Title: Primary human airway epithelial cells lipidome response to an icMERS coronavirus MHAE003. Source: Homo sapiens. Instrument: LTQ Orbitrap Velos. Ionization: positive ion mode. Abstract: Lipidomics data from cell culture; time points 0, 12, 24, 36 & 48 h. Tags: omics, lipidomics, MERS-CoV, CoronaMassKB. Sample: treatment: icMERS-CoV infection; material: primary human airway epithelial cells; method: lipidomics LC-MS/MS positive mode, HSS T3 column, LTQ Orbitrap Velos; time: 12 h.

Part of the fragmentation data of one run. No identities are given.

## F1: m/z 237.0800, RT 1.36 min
Vs above 50% of base peak at m/z 195.0359, 116.9680.
M 5-20% at m/z 237.0838, 134.9785.
W below 5% at m/z 103.0755, 213.9408, 219.1738, 195.9306, 210.9173, 115.9637, 219.2099, 219.1380, 109.1014.

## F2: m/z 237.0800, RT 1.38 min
Vs above 50% of base peak at m/z 195.0860.
S 20-50% at m/z 195.9994, 177.2070.
M 5-20% at m/z 201.2324, 180.2037, 209.2498, 151.1143, 132.9606, 194.0927, 193.2296, 153.1263, 123.1630.
W below 5% at m/z 218.2446, 127.1674, 209.8835, 138.0870, 81.0072, 167.2096.

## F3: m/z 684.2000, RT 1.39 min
Vs above 50% of base peak at m/z 359.0286, 429.0887, 355.0698.
S 20-50% at m/z 341.0176, 221.0841, 225.0429, 239.0945, 149.0447.
M 5-20% at m/z 299.0616, 285.0093, 281.0512, 295.1026, 489.0525, 475.0056, 400.9861, 418.9926, 167.0552, 415.0393.

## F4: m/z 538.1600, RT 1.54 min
Vs above 50% of base peak at m/z 301.0588, 417.0345, 299.0616, 149.0449, 283.0482.
S 20-50% at m/z 281.0511, 300.0624, 167.0554, 346.9745, 361.0252, 151.0414.
M 5-20% at m/z 282.0514, 344.9765, 416.0377, 150.0437, 221.0844, 223.0647, 415.0380.

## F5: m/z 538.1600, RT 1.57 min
Vs above 50% of base peak at m/z 521.2728.
S 20-50% at m/z 505.2210.
M 5-20% at m/z 283.0895, 281.0983, 520.2698.
W below 5% at m/z 282.1786.

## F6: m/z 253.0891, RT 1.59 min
Vs above 50% of base peak at m/z 196.2496, 180.2296, 195.1825.
S 20-50% at m/z 139.1569, 193.2220, 141.1433.
M 5-20% at m/z 197.2388, 211.0432, 177.2105, 150.9969, 107.0693, 140.0570, 237.0975, 103.0956.
W below 5% at m/z 208.2501, 179.1918, 197.9448, 151.9767.

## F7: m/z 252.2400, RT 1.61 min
Vs above 50% of base peak at m/z 153.1472, 138.1207.
M 5-20% at m/z 138.8419, 210.2410, 211.0326.
W below 5% at m/z 225.1627, 154.1674, 223.8279, 148.0220.

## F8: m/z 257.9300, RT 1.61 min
Vs above 50% of base peak at m/z 257.9326.
M 5-20% at m/z 180.0404, 236.8861, 92.0782, 214.0035, 108.8962, 146.8727.

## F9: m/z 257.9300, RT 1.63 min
Vs above 50% of base peak at m/z 241.2937.
S 20-50% at m/z 197.2221, 217.0999.
M 5-20% at m/z 221.2431, 215.9191, 215.2087, 214.1440, 170.8452, 257.9331.
W below 5% at m/z 168.9012, 185.1996, 177.1216, 204.2447, 228.9741, 186.2358.

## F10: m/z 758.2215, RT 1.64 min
Vs above 50% of base peak at m/z 299.0616, 149.0447, 359.0288, 281.0510.
S 20-50% at m/z 344.9763, 225.0425, 221.0841, 167.0552, 341.0170, 285.0098, 415.0385, 239.0948.
M 5-20% at m/z 355.0694, 324.9891, 106.9121, 326.9630.
W below 5% at m/z 269.8698, 126.8472.

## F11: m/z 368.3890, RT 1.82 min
Vs above 50% of base peak at m/z 350.3889, 351.3327.
S 20-50% at m/z 327.3441, 309.2390, 308.2644.
M 5-20% at m/z 326.3059, 310.2112, 294.2836, 333.2783, 169.8775, 290.3109, 274.8024, 250.1606, 299.0554, 281.0154, 341.2197, 306.2954, 325.1967.

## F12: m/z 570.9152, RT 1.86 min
Vs above 50% of base peak at m/z 552.8315.
S 20-50% at m/z 511.0832, 508.3579, 473.3208, 513.0222, 554.4225, 553.7029, 507.4680, 530.1746.
M 5-20% at m/z 526.3513, 535.5300, 467.3372, 527.3157, 528.5919, 555.3078, 466.4412, 510.3345, 431.2103.

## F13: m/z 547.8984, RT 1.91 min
Vs above 50% of base peak at m/z 530.3239, 485.3533, 529.4207, 503.8206.
S 20-50% at m/z 502.8511, 487.2036, 486.5253, 488.3289, 467.5353.
M 5-20% at m/z 459.2366, 466.1326, 471.4605, 506.3889, 501.4680, 531.5350, 324.1495, 369.3074, 463.4568.

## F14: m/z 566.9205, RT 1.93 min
Vs above 50% of base peak at m/z 548.5365, 549.3049, 526.2134, 506.8664.
S 20-50% at m/z 475.4574, 468.7924, 523.3395, 507.4686, 367.4178, 504.1651, 482.2242, 449.4919, 521.4554, 505.4480, 427.5086, 517.9426.
M 5-20% at m/z 535.7238, 524.3766.

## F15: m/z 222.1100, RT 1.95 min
Vs above 50% of base peak at m/z 204.2554.
S 20-50% at m/z 205.1857, 180.9828.
M 5-20% at m/z 165.1827, 185.8620, 164.2014, 120.1504, 163.1565, 162.1243, 166.1268, 115.9328, 187.1948, 73.0432.
W below 5% at m/z 168.9256, 158.8269, 193.0667, 97.0049, 203.2393.

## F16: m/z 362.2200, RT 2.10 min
Vs above 50% of base peak at m/z 345.3542, 344.3524, 299.2511, 317.3582.
S 20-50% at m/z 303.1271, 277.1694.
M 5-20% at m/z 217.1423, 343.4020, 305.1081, 304.0736, 113.1353, 321.1089, 302.2334, 141.1583, 327.2736, 160.1229, 300.2077, 318.1987.

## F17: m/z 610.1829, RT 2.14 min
Vs above 50% of base peak at m/z 355.0702.
S 20-50% at m/z 285.0097, 221.0843, 299.0620.
M 5-20% at m/z 149.0450, 239.0949, 281.0514, 415.0369, 400.9844, 418.9956, 167.0555.
W below 5% at m/z 344.9766, 225.0423, 373.0809, 489.0588.

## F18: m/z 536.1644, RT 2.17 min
Vs above 50% of base peak at m/z 299.0617, 281.0511.
S 20-50% at m/z 149.0448, 415.0364, 344.9762.
M 5-20% at m/z 167.0554, 359.0285, 223.0634, 221.0841, 239.0942, 341.0175.
W below 5% at m/z 225.0429, 326.9651, 355.0694, 503.1072.

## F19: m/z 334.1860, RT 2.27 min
Vs above 50% of base peak at m/z 317.1967.
S 20-50% at m/z 271.1288, 316.2061, 275.1269, 181.1997.
M 5-20% at m/z 293.1857, 277.0400, 149.0133, 189.0224, 291.2263, 281.2068, 268.7766, 111.0318, 307.2810, 305.0500, 157.1647, 317.8681, 257.1806.

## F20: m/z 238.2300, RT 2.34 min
Vs above 50% of base peak at m/z 166.2151.
S 20-50% at m/z 124.1501, 139.1415, 220.1846.
M 5-20% at m/z 196.9603, 221.1891, 181.2250, 179.1173, 178.1488.
W below 5% at m/z 196.1909, 210.1601, 197.8871, 171.8122.

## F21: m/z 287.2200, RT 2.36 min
Vs above 50% of base peak at m/z 177.0674.
M 5-20% at m/z 128.9535, 224.9659, 185.1174, 203.1276, 160.9762.
W below 5% at m/z 125.0003, 97.0047, 222.9684, 187.0487, 180.8352, 252.7181, 99.1356.

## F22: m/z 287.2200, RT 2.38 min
Vs above 50% of base peak at m/z 245.2922.
S 20-50% at m/z 270.1971, 177.1338, 227.2090.
M 5-20% at m/z 259.1972, 185.1177, 244.2426, 213.1996, 224.9755, 99.1075, 279.2343.
W below 5% at m/z 246.2079, 230.2066, 207.1883, 165.1196, 139.1828.

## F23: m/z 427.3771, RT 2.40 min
Vs above 50% of base peak at m/z 269.2517.
S 20-50% at m/z 287.2700, 315.3636.
M 5-20% at m/z 129.1000, 409.3129, 367.2184.
W below 5% at m/z 296.7627, 111.1160, 382.3951, 410.2828, 337.0912, 217.2207, 392.2167.

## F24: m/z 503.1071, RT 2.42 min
Vs above 50% of base peak at m/z 281.2116, 485.0252.
S 20-50% at m/z 443.1202, 485.7388, 486.4424, 415.1721, 492.5930.
M 5-20% at m/z 221.1681, 445.3240, 458.1497, 459.3805, 341.1917, 390.3864, 441.1523, 413.8912, 405.1582, 455.4810, 468.3718.

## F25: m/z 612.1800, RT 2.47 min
Vs above 50% of base peak at m/z 357.0675, 355.0696.
S 20-50% at m/z 356.0701, 285.0098, 221.0841, 149.0449, 287.0068.
M 5-20% at m/z 239.0947, 299.0616, 301.0589, 417.0350, 286.0096, 402.9834, 223.0806, 420.9933, 167.0556, 241.0912, 281.0510.

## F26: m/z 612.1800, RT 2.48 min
Vs above 50% of base peak at m/z 357.1751, 355.1809.
S 20-50% at m/z 356.1921.
M 5-20% at m/z 579.3123.
W below 5% at m/z 281.2054, 221.1588, 283.1600, 595.3340, 594.2633, 267.1177, 552.1959, 450.2496, 373.2561.

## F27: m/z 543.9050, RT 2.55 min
Vs above 50% of base peak at m/z 526.3798, 527.3135, 525.6761.
S 20-50% at m/z 481.3789, 499.4499.
M 5-20% at m/z 446.2103, 463.3516, 509.3503, 498.4422, 538.7800, 485.4464, 401.1383, 427.4920, 433.7389, 480.6775, 345.2924, 487.3580, 534.4502.

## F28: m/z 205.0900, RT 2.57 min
Vs above 50% of base peak at m/z 188.2342, 149.0689.
S 20-50% at m/z 164.8967, 164.0539.
M 5-20% at m/z 135.1764, 66.0680, 163.0898, 72.0543, 191.8860, 74.9373, 58.8993, 167.9891.

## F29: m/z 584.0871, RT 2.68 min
Vs above 50% of base peak at m/z 576.0610, 567.5663.
S 20-50% at m/z 566.4731.
M 5-20% at m/z 573.2748, 539.4095, 575.3130, 486.3664, 565.3951, 524.1417, 521.5369, 485.5738, 455.7299, 540.3855.
W below 5% at m/z 568.4636, 520.6793, 385.3840, 474.3139, 538.6700.

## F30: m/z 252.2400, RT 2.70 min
Vs above 50% of base peak at m/z 138.1341.
S 20-50% at m/z 140.1285, 180.9456.
M 5-20% at m/z 138.8485, 113.1143, 210.2502, 211.0060, 123.1394.
W below 5% at m/z 182.1339, 207.7584, 157.0227.
